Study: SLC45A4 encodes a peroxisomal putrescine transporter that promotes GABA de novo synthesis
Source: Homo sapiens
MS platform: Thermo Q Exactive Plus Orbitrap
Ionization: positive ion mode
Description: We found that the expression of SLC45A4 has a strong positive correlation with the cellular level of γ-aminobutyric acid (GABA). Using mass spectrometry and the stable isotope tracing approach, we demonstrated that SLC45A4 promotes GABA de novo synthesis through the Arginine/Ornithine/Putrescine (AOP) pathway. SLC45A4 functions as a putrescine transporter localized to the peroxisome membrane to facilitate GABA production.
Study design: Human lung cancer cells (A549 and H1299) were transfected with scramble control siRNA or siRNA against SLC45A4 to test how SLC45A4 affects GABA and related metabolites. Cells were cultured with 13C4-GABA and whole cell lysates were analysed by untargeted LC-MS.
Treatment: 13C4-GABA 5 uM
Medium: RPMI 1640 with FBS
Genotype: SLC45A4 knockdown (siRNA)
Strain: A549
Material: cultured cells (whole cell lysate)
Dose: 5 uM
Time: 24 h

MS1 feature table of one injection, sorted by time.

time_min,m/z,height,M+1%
5.76,175.119,3.6e4,-
5.76,147.162,3.1e4,-
5.77,101.071,1.0e5,-
5.77,127.019,4.5e4,-
5.77,111.055,3.5e4,-
5.77,173.128,3.4e4,-
5.77,199.164,8.4e4,-
5.77,269.044,7.1e4,-
5.77,171.080,4.6e4,-
5.77,253.032,4.5e4,-
5.77,168.154,4.3e4,-
5.77,128.071,3.1e4,-
5.77,280.175,3.1e4,-
5.78,245.971,1.9e5,-
5.78,347.006,8.5e4,-
5.78,253.066,4.0e4,-
5.79,152.070,3.4e4,-
5.79,189.018,1.5e5,-
5.79,88.051,3.2e4,-
5.80,104.071,1.1e5,-
5.80,229.994,1.0e5,-
5.80,362.984,9.3e4,-
5.80,304.996,5.6e4,-
5.80,403.960,5.1e4,-
5.80,294.987,4.7e4,-
5.80,364.963,4.7e4,-
5.80,231.254,4.6e4,-
5.80,141.983,3.4e4,-
5.80,320.973,3.0e4,-
5.80,169.986,1.7e5,-
5.80,149.013,3.3e4,-
5.81,387.983,6.2e4,-
5.81,202.000,4.3e4,-
5.82,202.994,9.9e4,-
5.82,92.071,8.1e4,-
5.82,249.038,6.6e4,-
5.83,168.052,6.6e4,-
5.83,226.072,7.5e4,-
5.83,222.112,5.9e4,-
5.83,245.042,4.7e4,-
5.83,289.972,3.4e4,-
5.86,143.995,1.4e5,-
5.86,188.091,3.8e4,-
5.86,244.066,3.6e4,-
5.86,227.069,9.9e4,-
5.86,74.061,7.8e4,-
5.86,183.032,6.4e4,-
5.86,185.049,3.5e4,-
5.86,240.999,3.2e4,-
5.87,242.052,1.7e5,-
5.87,260.044,1.6e5,-
5.87,342.975,3.1e4,-
5.87,204.016,9.1e4,-
5.87,213.970,3.3e4,-
5.88,282.932,3.4e4,-
5.88,280.979,3.1e4,-
5.89,420.970,4.4e4,-
5.89,322.005,3.3e4,-
5.90,146.117,2.8e5,-
5.90,132.079,2.7e5,-
5.90,158.996,2.3e5,-
5.90,186.043,1.4e5,-
5.90,176.996,8.2e4,-
5.90,364.016,6.1e4,-
5.90,96.045,5.8e4,-
5.90,180.995,4.4e4,-
5.90,404.992,3.7e4,-
5.90,265.051,3.7e4,-
5.90,480.978,3.5e4,-
5.90,202.019,3.4e4,-
5.90,322.989,8.4e4,-
5.90,201.002,4.5e4,-
5.90,275.098,4.1e4,-
5.90,283.026,3.3e4,-
5.90,202.026,3.3e4,-
5.90,144.032,3.1e4,-
5.91,496.956,4.2e4,-
5.91,283.992,3.3e4,-
5.91,208.990,1.8e5,-
5.91,132.065,4.5e4,-
5.91,218.094,3.3e4,-
5.91,455.979,3.3e4,-
5.92,214.987,4.9e4,-
5.92,94.071,3.4e4,-
5.92,316.226,3.3e4,-
5.93,185.045,1.1e5,-
5.93,138.110,9.3e4,-
5.93,158.096,4.5e4,-
5.93,223.096,4.1e4,-
5.93,129.649,3.9e4,-
5.93,325.036,3.1e4,-
5.93,234.071,9.0e4,-
5.94,97.076,3.7e4,-
5.94,208.024,3.6e4,-
5.94,76.076,3.5e4,-
5.94,273.253,3.3e4,-
5.94,166.054,2.8e5,-
5.94,201.026,2.5e5,-
5.94,98.072,4.3e4,-
5.95,255.065,1.6e5,-
5.95,167.670,3.3e4,-
5.95,148.097,3.2e4,-
5.95,154.005,1.0e5,-
5.95,230.186,8.2e4,-
5.95,239.087,6.7e4,-
5.95,271.200,5.1e4,-
5.95,191.164,3.4e4,-
5.95,132.089,3.2e4,-
5.95,422.289,3.1e4,-
5.96,90.099,1.3e5,-
5.96,247.128,7.5e4,-
5.96,198.061,5.2e4,-
5.96,341.118,3.8e4,-
5.96,137.101,1.8e5,-
5.96,125.025,6.8e4,-
5.96,113.071,5.2e4,-
5.96,99.092,4.5e4,-
5.96,324.273,3.0e4,-
5.97,476.284,4.8e4,-
5.97,234.169,3.7e4,-
5.98,214.038,2.3e5,-
5.98,119.077,8.3e4,-
5.98,219.017,8.0e4,-
5.98,282.100,5.2e4,-
5.98,99.056,4.3e4,-
5.98,274.059,4.0e4,-
5.98,107.967,3.4e4,-
5.98,167.145,3.2e4,-
5.98,162.114,3.0e4,-
5.98,222.079,2.3e5,-
5.98,158.972,9.4e4,-
5.98,118.093,6.9e4,-
5.98,86.061,6.2e4,-
5.98,182.992,3.2e4,-
5.98,344.227,3.1e4,-
5.98,141.138,3.1e4,-
5.99,175.001,1.9e5,-
5.99,164.141,1.3e5,-
5.99,121.087,8.9e4,-
5.99,157.097,5.9e4,-
5.99,456.095,4.3e4,-
5.99,280.175,3.6e4,-
5.99,222.185,3.5e4,-
5.99,133.101,3.1e4,-
5.99,263.106,1.7e5,-
5.99,180.138,3.9e4,-
6.00,166.135,6.0e4,-
6.00,232.657,5.2e4,-
6.00,392.049,4.2e4,-
6.00,166.048,3.9e4,-
6.00,157.133,3.7e4,-
6.00,513.173,3.4e4,-
6.00,389.064,3.2e4,-
6.00,187.120,2.3e5,-
6.00,415.206,1.2e5,-
6.00,170.154,9.0e4,-
6.00,122.099,6.7e4,-
6.00,186.112,4.1e4,-
6.00,112.087,3.7e4,-
6.00,257.099,3.7e4,-
6.00,169.133,3.5e4,-
6.00,117.087,3.5e4,-
6.00,182.009,3.2e4,-
6.01,390.070,1.4e5,-
6.01,157.974,1.4e5,-
6.01,117.068,8.7e4,-
6.01,100.087,7.6e4,-
6.01,357.096,7.2e4,-
6.01,206.102,6.3e4,-
6.01,450.091,6.1e4,-
6.01,332.123,5.2e4,-
6.01,497.196,3.3e4,-
6.01,333.129,2.7e5,-
6.01,298.107,1.3e5,-
6.01,407.165,9.2e4,-
6.01,77.100,8.8e4,-
6.01,484.325,7.2e4,-
6.01,408.308,5.6e4,-
6.01,352.305,4.1e4,-
6.01,296.095,4.1e4,-
6.01,270.639,3.9e4,-
6.01,257.143,3.7e4,-
6.01,455.226,3.6e4,-
6.01,178.035,3.4e4,-
6.01,252.180,3.1e4,-
6.02,291.096,2.4e5,-
6.02,139.988,7.7e4,-
6.02,354.169,7.7e4,-
6.02,399.229,6.6e4,-
6.02,391.188,4.8e4,-
6.02,114.055,4.1e4,-
6.02,140.985,4.0e4,-
6.02,483.218,3.9e4,-
6.02,152.100,3.1e4,-
6.02,75.100,3.0e4,-
6.03,352.123,2.6e5,-
6.03,129.128,2.5e5,-
6.03,297.158,1.6e5,-
6.03,275.118,1.4e5,-
6.03,336.103,1.2e5,-
